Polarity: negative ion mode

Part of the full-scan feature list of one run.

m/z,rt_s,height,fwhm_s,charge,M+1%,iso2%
422.026,156,6.3e2,5,-,-,-
424.029,156,1.4e2,4,-,-,-
382.100,159,1.1e2,3,-,-,-
315.066,160,1.4e3,3,-,-,-
316.078,160,2.9e2,3,1,22,-
413.989,160,8.7e1,4,-,-,-
588.036,160,7.0e1,3,-,-,-
374.059,161,2.9e2,3,-,-,-
322.095,161,1.8e2,3,1,17,-
218.104,163,6.9e1,3,-,-,-
138.056,166,1.5e2,3,-,-,-
572.085,170,1.2e2,2,-,-,-
478.084,172,1.4e3,3,1,22,22
353.100,173,1.3e2,3,-,-,-
727.188,179,3.8e2,3,1,38,12
422.044,188,2.7e2,3,-,-,-
436.039,188,5.6e2,3,-,-,-
421.051,188,3.1e2,3,-,-,-
438.040,188,1.1e2,3,-,-,-
437.049,188,8.6e1,4,-,-,-
509.098,188,7.3e1,5,-,-,-
508.098,189,3.3e2,4,1,23,22
323.138,189,9.8e1,3,-,-,-
285.062,193,4.5e2,3,-,-,-
161.081,193,2.4e2,3,-,-,-
137.021,194,1.4e2,2,-,-,-
267.087,196,7.9e1,2,-,-,-
551.173,198,2.0e2,5,1,31,-
343.068,198,9.7e1,4,-,-,-
784.147,201,6.0e1,9,1,41,-
494.104,203,2.3e3,3,-,-,-
572.058,203,2.2e2,3,-,-,-
496.107,203,2.0e2,3,-,-,-
447.694,204,2.3e3,3,-,-,-
940.163,204,8.2e2,3,1,44,36
993.077,204,3.0e2,3,-,-,-
860.205,204,1.7e2,2,-,-,-
1441.142,204,1.4e2,2,1,120,-
964.121,204,1.1e2,3,-,-,-
995.073,204,1.0e2,3,1,79,-
821.170,204,9.1e1,3,-,-,-
978.116,204,6.3e1,2,-,-,-
447.550,204,2.7e3,3,-,-,-
447.367,204,1.8e3,3,-,-,-
815.155,204,1.2e3,3,1,42,24
895.111,204,8.8e2,3,1,47,34
450.051,204,4.9e2,5,-,-,-
479.047,204,4.3e2,4,1,27,21
1397.100,204,2.6e2,3,-,-,-
1024.173,204,2.3e2,3,-,-,-
950.027,204,2.1e2,4,-,-,-
927.102,204,1.9e2,3,-,-,-
1399.095,204,1.7e2,3,-,-,-
448.392,204,1.5e2,3,-,-,-
259.016,204,1.5e2,3,-,-,-
933.074,204,1.4e2,5,1,43,44
388.075,204,1.3e2,3,-,-,-
448.570,204,1.3e2,3,1,30,-
290.987,204,1.2e2,4,-,-,-
545.021,204,9.2e1,4,-,-,-
975.073,204,8.6e1,2,1,41,-
241.002,204,8.0e1,4,-,-,-
448.829,204,7.6e1,2,-,-,-
1263.221,204,7.6e1,2,-,-,-
477.033,204,7.5e1,3,-,-,-
813.144,204,6.5e1,5,1,55,-
948.024,205,6.8e2,4,-,-,-
527.014,205,4.9e2,3,1,19,19
917.095,205,2.6e2,4,1,38,-
463.053,205,2.5e2,3,1,21,24
919.080,205,2.4e2,4,1,46,-
1396.091,205,1.7e2,3,-,-,-
576.115,205,1.2e2,3,-,-,-
445.039,205,1.1e2,5,-,-,-
946.037,205,7.5e1,3,-,-,-
597.933,206,7.7e1,4,1,36,24
517.983,206,6.3e1,3,-,-,-
447.814,206,6.1e1,4,-,-,-
545.973,206,2.1e2,5,-,-,-
223.062,207,2.3e2,3,-,-,-
137.018,207,1.0e2,3,-,-,-
452.054,207,7.0e1,5,-,-,-
267.092,210,6.7e1,3,-,-,-
160.041,211,6.7e1,3,-,-,-
388.073,212,5.1e2,3,1,20,-
446.116,213,2.0e2,3,-,-,-
755.205,215,1.3e2,3,1,44,-
521.198,221,6.9e1,3,-,-,-
247.061,222,8.3e1,4,-,-,-
508.097,222,1.5e2,4,-,-,-
455.108,222,6.8e1,4,1,26,-
385.112,224,6.5e1,2,-,-,-
739.202,225,3.5e3,3,1,35,11
838.132,225,1.7e2,3,1,60,-
837.174,225,9.6e1,3,-,-,-
1134.310,225,8.9e1,4,1,37,-
1085.292,225,1.2e2,3,1,72,-
443.995,226,1.0e2,3,-,-,-
434.061,228,1.1e2,4,-,-,-
450.060,229,1.2e2,3,-,-,-
811.304,230,9.3e1,3,1,47,-
385.092,230,3.7e3,2,-,-,-
1210.269,230,5.5e2,2,1,86,-
164.048,230,2.2e2,3,1,12,-
224.067,230,2.0e2,3,1,19,-
769.219,230,1.4e2,5,1,54,-
772.225,230,1.3e2,3,-,-,-
501.080,230,1.3e2,4,-,-,-
1213.277,230,1.2e2,3,-,-,-
870.152,230,9.9e1,3,-,-,-
841.208,230,8.1e1,4,-,-,-
221.084,230,7.8e1,3,-,-,-
483.086,230,7.4e1,2,-,-,-
386.115,231,1.6e3,4,1,20,-
205.046,231,1.3e3,2,-,-,-
223.058,231,1.2e3,2,-,-,-
824.143,231,9.4e2,3,1,44,-
247.062,231,6.1e2,4,1,17,-
530.036,231,5.1e2,4,-,-,-
871.158,231,3.9e2,3,1,52,49
190.027,231,3.4e2,4,-,-,-
206.058,231,2.9e2,3,1,19,-
265.073,231,2.1e2,3,-,-,-
385.587,231,1.5e2,2,-,-,-
551.176,231,1.4e2,4,1,33,-
473.089,231,1.2e2,4,-,-,-
295.083,231,1.0e2,3,-,-,-
1596.390,231,1.0e2,2,-,-,-
607.160,231,9.2e1,3,-,-,-
875.146,231,7.3e1,4,-,-,-
526.040,231,6.7e1,2,-,-,-
531.040,231,3.2e2,4,1,27,23
325.093,231,2.0e2,5,1,24,-
485.041,231,7.4e1,4,-,-,-
593.147,233,2.0e2,4,-,-,-
468.150,233,1.8e2,3,-,-,-
431.191,233,1.3e2,3,-,-,-
231.062,234,1.1e3,2,-,-,-
232.075,234,2.5e2,3,-,-,-
233.073,234,1.4e2,3,-,-,-
755.200,234,7.9e1,2,-,-,-
549.082,235,7.4e1,3,-,-,-
575.978,236,2.1e2,3,-,-,-
511.061,236,1.0e2,3,-,-,-
1008.048,236,7.2e1,2,-,-,-
479.062,236,1.1e3,3,-,-,-
481.060,236,5.0e2,5,1,25,16
493.059,236,2.0e2,3,-,-,-
525.052,236,9.6e1,4,-,-,-
875.169,236,7.2e1,3,-,-,-
861.166,236,7.0e1,5,1,43,-
506.120,237,2.2e2,3,-,-,-
389.126,238,1.9e2,8,-,-,-
551.178,238,1.3e2,3,1,30,-
386.118,239,3.4e2,3,-,-,-
205.051,239,3.0e2,4,1,14,-
223.063,239,2.9e2,3,1,13,-
484.034,239,1.7e2,3,-,-,-
247.061,239,1.3e2,3,-,-,-
549.090,239,6.8e1,3,-,-,-
609.142,239,8.7e2,3,1,29,9
190.030,239,7.1e1,3,-,-,-
205.053,240,2.7e2,5,1,16,-
681.237,240,2.2e2,3,-,-,-
682.249,240,7.6e1,3,1,40,-
519.186,241,2.0e2,3,-,-,-
667.189,241,8.7e1,5,-,-,-
841.301,241,6.2e1,3,-,-,-
486.120,241,5.9e1,4,-,-,-
431.190,242,5.6e2,3,-,-,-
385.185,242,4.3e2,2,-,-,-
433.205,242,1.8e2,4,-,-,-
484.102,242,1.7e2,2,-,-,-
797.324,242,9.6e1,3,-,-,-
223.136,242,8.0e1,4,-,-,-
193.051,243,8.9e1,6,-,-,-
369.082,243,6.5e2,3,1,22,6
474.109,246,8.0e1,3,-,-,-
755.201,247,1.3e2,4,-,-,-
533.165,248,1.1e2,2,-,-,-
267.090,249,8.6e1,3,-,-,-
648.160,249,3.9e2,3,2,64,-
1341.336,250,4.0e2,4,1,68,35
648.155,250,3.9e2,4,2,64,-
825.239,250,1.4e2,3,1,36,-
1359.352,250,7.1e1,4,1,61,-
369.083,251,3.0e2,3,1,20,-
460.131,251,1.8e2,3,-,-,-
352.103,251,1.1e2,4,-,-,-
659.119,252,1.8e2,3,1,36,22
769.206,253,9.0e1,4,-,-,-
692.070,256,1.8e2,6,-,-,-
596.168,256,9.7e1,3,-,-,-
593.143,256,3.8e3,4,1,33,-
693.072,256,1.5e2,3,1,33,28
646.060,256,1.2e2,4,1,64,-
420.035,257,9.3e1,4,1,34,-
1359.339,259,7.4e1,4,-,-,-
943.341,262,8.8e1,5,-,-,-
739.209,262,6.4e1,4,-,-,-
